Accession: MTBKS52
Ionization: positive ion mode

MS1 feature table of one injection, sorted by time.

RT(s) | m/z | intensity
697 | 558.172 | 1.5e1
697 | 280.235 | 1.2e1
697 | 101.510 | 7.1e0
697 | 256.915 | 6.9e0
697 | 108.966 | 5.1e0
698 | 154.999 | 2.0e1
698 | 336.259 | 1.3e1
698 | 137.965 | 7.2e0
698 | 117.962 | 1.1e1
699 | 353.282 | 3.5e1
699 | 337.279 | 2.3e1
699 | 527.246 | 1.0e1
699 | 561.171 | 9.1e0
699 | 138.987 | 5.1e0
700 | 334.252 | 1.0e1
700 | 580.301 | 7.1e0
700 | 287.132 | 4.1e0
700 | 507.282 | 2.1e1
700 | 597.306 | 1.1e1
700 | 142.957 | 4.1e0
701 | 145.960 | 1.4e1
701 | 138.987 | 5.1e0
701 | 101.071 | 1.0e1
702 | 353.276 | 3.2e1
702 | 489.256 | 2.0e1
702 | 338.285 | 8.1e0
702 | 165.988 | 1.5e1
702 | 354.272 | 1.3e1
703 | 213.900 | 4.1e0
703 | 337.286 | 2.0e1
704 | 148.969 | 3.0e0
704 | 102.010 | 3.0e0
704 | 102.506 | 3.0e0
705 | 275.893 | 4.9e0
706 | 143.964 | 3.3e1
706 | 109.515 | 3.7e0
706 | 130.007 | 7.1e0
706 | 102.092 | 6.1e0
706 | 560.222 | 3.0e0
707 | 433.243 | 1.1e1
707 | 313.914 | 7.1e0
707 | 523.287 | 7.1e0
707 | 102.034 | 5.1e0
707 | 112.098 | 4.3e0
707 | 159.966 | 1.2e1
708 | 171.157 | 3.0e0
708 | 112.520 | 1.9e1
708 | 102.132 | 5.1e0
709 | 130.969 | 2.7e1
709 | 149.960 | 5.3e0
710 | 111.983 | 1.4e1
710 | 241.890 | 2.6e1
711 | 522.283 | 2.5e1
711 | 112.957 | 7.1e0
711 | 101.510 | 5.8e0
711 | 437.373 | 5.1e0
711 | 109.519 | 3.0e0
712 | 572.446 | 1.6e1
712 | 280.248 | 1.2e1
712 | 178.997 | 8.1e0
712 | 101.012 | 7.1e0
712 | 182.977 | 2.7e1
712 | 112.518 | 1.8e1
713 | 102.039 | 4.5e0
713 | 349.296 | 4.1e0
714 | 528.419 | 2.8e1
714 | 113.017 | 2.5e1
714 | 454.375 | 2.7e1
714 | 101.510 | 5.8e0
715 | 115.967 | 2.7e1
715 | 433.252 | 1.1e1
715 | 282.915 | 7.1e0
715 | 423.337 | 3.4e1
715 | 110.522 | 1.1e1
715 | 435.231 | 3.0e0
716 | 380.335 | 3.3e1
716 | 468.392 | 1.4e1
716 | 114.017 | 7.6e0
716 | 124.962 | 6.1e0
716 | 153.956 | 5.1e0
716 | 111.520 | 3.1e1
716 | 101.964 | 6.1e0
716 | 416.322 | 4.1e0
717 | 433.232 | 9.1e0
717 | 108.957 | 5.1e0
717 | 140.997 | 2.5e1
717 | 291.252 | 2.0e1
717 | 367.343 | 1.4e1
717 | 112.963 | 1.2e1
717 | 586.465 | 5.1e0
717 | 153.009 | 3.0e0
718 | 410.353 | 3.7e1
718 | 165.989 | 1.5e1
718 | 102.030 | 4.1e0
719 | 159.967 | 9.1e0
719 | 286.896 | 5.1e0
719 | 147.975 | 5.1e0
719 | 241.886 | 2.3e1
719 | 125.966 | 6.8e0
720 | 128.954 | 3.0e1
720 | 446.318 | 1.1e1
720 | 533.382 | 6.1e0
721 | 467.357 | 1.4e1
721 | 441.379 | 1.2e1
721 | 380.336 | 3.7e1
721 | 100.954 | 4.1e0
721 | 112.415 | 3.0e0
722 | 156.992 | 7.1e0
722 | 114.972 | 6.1e0
722 | 126.969 | 5.1e0
722 | 309.209 | 5.1e0
722 | 103.964 | 4.1e0
722 | 203.002 | 3.0e0
722 | 415.319 | 1.8e1
722 | 101.075 | 1.2e1
722 | 112.961 | 1.1e1
722 | 102.089 | 5.1e0
722 | 122.973 | 3.0e0
723 | 241.892 | 2.5e1
723 | 468.383 | 1.4e1
723 | 100.011 | 1.3e1
723 | 112.567 | 4.1e0
723 | 111.522 | 3.7e1
723 | 411.366 | 1.8e1
723 | 144.985 | 1.0e1
723 | 425.362 | 9.1e0
723 | 513.420 | 3.0e0
723 | 333.259 | 3.0e0
724 | 468.391 | 1.5e1
724 | 142.990 | 1.1e1
724 | 101.508 | 8.3e0
724 | 507.282 | 7.1e0
724 | 440.369 | 3.6e1
724 | 140.997 | 2.1e1
724 | 100.017 | 1.2e1
724 | 358.272 | 1.1e1
725 | 484.401 | 2.9e1
725 | 110.519 | 1.4e1
725 | 542.440 | 6.1e0
725 | 124.965 | 4.1e0
725 | 371.275 | 2.4e1
725 | 112.520 | 2.3e1
725 | 349.298 | 1.6e1
725 | 292.262 | 6.1e0
726 | 101.070 | 1.1e1
726 | 119.968 | 4.1e0
726 | 340.363 | 1.2e1
726 | 260.899 | 6.1e0
727 | 138.957 | 4.5e0
727 | 424.361 | 2.0e1
727 | 111.941 | 5.1e0
728 | 459.336 | 1.6e1
728 | 100.012 | 1.1e1
728 | 274.862 | 8.7e0
728 | 101.004 | 5.1e0
728 | 341.372 | 4.1e0
728 | 402.293 | 1.8e1
728 | 488.349 | 6.1e0
729 | 165.988 | 1.8e1
729 | 144.995 | 6.6e0
729 | 336.291 | 2.7e1
729 | 112.964 | 1.1e1
730 | 223.992 | 1.6e1
730 | 101.968 | 4.1e0
730 | 380.332 | 3.0e1
730 | 336.303 | 2.5e1
730 | 100.014 | 2.0e1
730 | 322.306 | 1.1e1
730 | 158.000 | 8.1e0
730 | 446.310 | 7.1e0
731 | 241.891 | 2.8e1
731 | 415.303 | 2.6e1
731 | 313.235 | 1.9e1
731 | 102.508 | 6.1e0
731 | 454.295 | 2.4e1
731 | 101.509 | 1.1e1
732 | 151.971 | 5.1e0
732 | 182.969 | 3.3e1
732 | 145.948 | 1.7e1
732 | 159.975 | 8.6e0
733 | 371.279 | 1.9e1
733 | 112.819 | 3.0e0
734 | 154.983 | 2.7e1
734 | 393.333 | 1.5e1
734 | 158.005 | 9.1e0
734 | 108.969 | 4.1e0
735 | 165.989 | 2.0e1
735 | 110.968 | 7.1e0
735 | 114.018 | 5.6e0
735 | 109.520 | 4.1e0
735 | 546.406 | 4.1e0
735 | 415.313 | 2.5e1
735 | 142.992 | 1.0e1
735 | 101.016 | 8.1e0
736 | 455.290 | 8.1e0
736 | 102.016 | 4.1e0
737 | 102.130 | 8.1e0
737 | 102.091 | 5.1e0
737 | 201.006 | 5.1e0
737 | 143.963 | 3.9e1
737 | 165.993 | 1.7e1
737 | 523.380 | 1.2e1
737 | 100.961 | 6.1e0
738 | 140.999 | 2.5e1
738 | 393.312 | 7.1e0
738 | 185.993 | 6.5e0
738 | 523.371 | 1.2e1
738 | 101.505 | 9.1e0
739 | 340.365 | 2.5e1
739 | 158.002 | 1.4e1
739 | 117.959 | 1.0e1
739 | 101.083 | 9.1e0
740 | 124.956 | 8.1e0
740 | 223.994 | 2.3e1
740 | 380.331 | 7.1e0
740 | 159.969 | 5.1e0
741 | 287.881 | 4.1e0
741 | 111.722 | 3.0e0
742 | 243.884 | 1.9e1
742 | 100.011 | 1.0e1
742 | 158.007 | 9.1e0
742 | 171.992 | 8.1e0
742 | 114.972 | 9.1e0
742 | 556.454 | 8.1e0
742 | 102.511 | 5.1e0
742 | 102.034 | 4.1e0
743 | 243.891 | 2.0e1
743 | 125.974 | 7.9e0
743 | 340.357 | 2.8e1
743 | 130.968 | 2.1e1
744 | 169.986 | 9.1e0
744 | 102.506 | 8.1e0
744 | 415.295 | 7.1e0
744 | 451.342 | 5.1e0
744 | 111.742 | 5.1e0
745 | 262.887 | 3.0e0
745 | 112.520 | 2.8e1
745 | 153.976 | 1.4e1
746 | 108.525 | 4.1e0
746 | 115.967 | 2.8e1
747 | 108.960 | 5.1e0
747 | 100.015 | 1.2e1
747 | 335.255 | 8.1e0
747 | 101.013 | 7.1e0
748 | 340.357 | 2.9e1
748 | 156.991 | 1.1e1
748 | 187.987 | 5.6e0
749 | 158.005 | 1.5e1
749 | 117.959 | 1.4e1
749 | 140.959 | 1.2e1
749 | 110.518 | 7.1e0
749 | 495.384 | 5.1e0
749 | 303.903 | 5.1e0
749 | 101.066 | 9.7e0
750 | 101.011 | 1.3e1
750 | 142.964 | 6.3e0
750 | 124.960 | 4.1e0
750 | 102.035 | 4.1e0
750 | 103.959 | 3.0e0
751 | 186.964 | 3.6e1
751 | 140.997 | 2.6e1
751 | 523.374 | 1.1e1
751 | 433.837 | 3.0e0
752 | 100.970 | 4.1e0
752 | 172.962 | 3.0e0
752 | 600.475 | 5.1e0
752 | 101.967 | 3.0e0
753 | 274.855 | 6.3e0
754 | 163.997 | 9.0e0
754 | 195.998 | 6.1e0
754 | 108.962 | 4.1e0
754 | 340.361 | 3.8e1
754 | 241.889 | 3.6e1
754 | 468.388 | 1.8e1
754 | 526.437 | 9.1e0
754 | 102.033 | 6.2e0
755 | 145.959 | 1.8e1
755 | 109.518 | 4.1e0
755 | 187.958 | 3.0e0
756 | 113.964 | 3.7e1
756 | 165.985 | 1.9e1
756 | 140.951 | 1.6e1
756 | 108.015 | 4.1e0
756 | 539.391 | 4.1e0
756 | 159.973 | 9.1e0
756 | 313.904 | 9.1e0
756 | 147.964 | 7.1e0
757 | 143.965 | 3.8e1
757 | 429.325 | 2.2e1
757 | 512.416 | 1.7e1
757 | 130.970 | 1.7e1
757 | 146.986 | 4.1e0
757 | 139.468 | 4.1e0
757 | 115.964 | 2.5e1
757 | 243.891 | 2.5e1
757 | 111.689 | 3.0e0
758 | 115.969 | 3.1e1
758 | 101.075 | 1.1e1
758 | 117.964 | 1.0e1
758 | 137.968 | 1.0e1
758 | 102.093 | 4.1e0
759 | 112.518 | 2.8e1
759 | 113.018 | 2.3e1
759 | 111.982 | 1.7e1
759 | 284.920 | 1.5e1
759 | 122.966 | 4.1e0
759 | 522.363 | 3.3e1
759 | 101.513 | 8.1e0
759 | 313.909 | 7.6e0
760 | 483.269 | 3.0e0
760 | 101.071 | 1.1e1
760 | 157.999 | 7.1e0
761 | 149.028 | 2.3e1
761 | 156.987 | 1.5e1
761 | 101.009 | 8.1e0
761 | 531.267 | 4.2e0
761 | 165.989 | 2.0e1
761 | 468.401 | 1.8e1
761 | 110.961 | 6.1e0
761 | 513.413 | 4.1e0
762 | 113.016 | 2.6e1
762 | 100.013 | 1.0e1
762 | 381.091 | 6.1e0
763 | 127.967 | 4.1e0
763 | 620.606 | 3.0e0
763 | 243.888 | 1.9e1
763 | 451.368 | 1.1e1
763 | 430.324 | 1.1e1
763 | 114.018 | 8.1e0
763 | 109.025 | 5.1e0
763 | 482.411 | 4.1e0
763 | 102.011 | 4.1e0
764 | 140.960 | 2.0e1
764 | 556.440 | 7.1e0
764 | 108.027 | 4.1e0
764 | 364.316 | 3.0e0
764 | 130.974 | 1.3e1
765 | 113.967 | 3.9e1
765 | 144.989 | 6.1e0
765 | 145.986 | 4.1e0
765 | 102.515 | 4.1e0
765 | 140.992 | 3.5e1
765 | 156.991 | 1.0e1
765 | 246.885 | 6.1e0
765 | 354.943 | 5.1e0
765 | 201.021 | 4.1e0
765 | 182.185 | 3.0e0
766 | 394.361 | 7.6e0
766 | 110.523 | 4.1e0
766 | 111.765 | 3.0e0
766 | 142.996 | 1.2e1
766 | 512.431 | 1.2e1
766 | 100.953 | 4.1e0
766 | 111.869 | 3.0e0
767 | 115.965 | 2.5e1
767 | 101.004 | 7.1e0
768 | 195.995 | 7.1e0
768 | 438.377 | 5.1e0
768 | 243.891 | 2.2e1
768 | 385.306 | 1.8e1
768 | 185.991 | 6.1e0
769 | 108.967 | 6.1e0
769 | 102.123 | 1.0e1
769 | 282.910 | 7.1e0
769 | 182.189 | 4.1e0
770 | 113.016 | 2.2e1
770 | 115.970 | 2.4e1
770 | 137.965 | 1.3e1
770 | 144.991 | 9.1e0
770 | 114.011 | 6.8e0
771 | 154.965 | 1.8e1
772 | 140.997 | 2.9e1
772 | 167.989 | 4.1e0
773 | 429.323 | 3.7e1
773 | 182.973 | 3.2e1
773 | 468.404 | 1.3e1
773 | 169.986 | 9.1e0
773 | 274.866 | 1.2e1
773 | 110.519 | 6.1e0
773 | 296.887 | 4.1e0
773 | 113.520 | 4.1e0
773 | 102.013 | 3.0e0
774 | 241.891 | 2.9e1
774 | 140.960 | 1.5e1
774 | 117.959 | 9.1e0
774 | 125.968 | 8.8e0
775 | 284.919 | 1.8e1
775 | 408.352 | 8.1e0
776 | 142.996 | 1.2e1
776 | 178.989 | 9.7e0
776 | 101.506 | 9.5e0
776 | 242.893 | 7.7e0
776 | 491.272 | 7.1e0
776 | 186.979 | 3.3e1
776 | 112.517 | 2.9e1
776 | 130.965 | 1.5e1
776 | 163.998 | 1.0e1
777 | 100.012 | 1.7e1
778 | 363.310 | 1.3e1
778 | 182.972 | 3.5e1
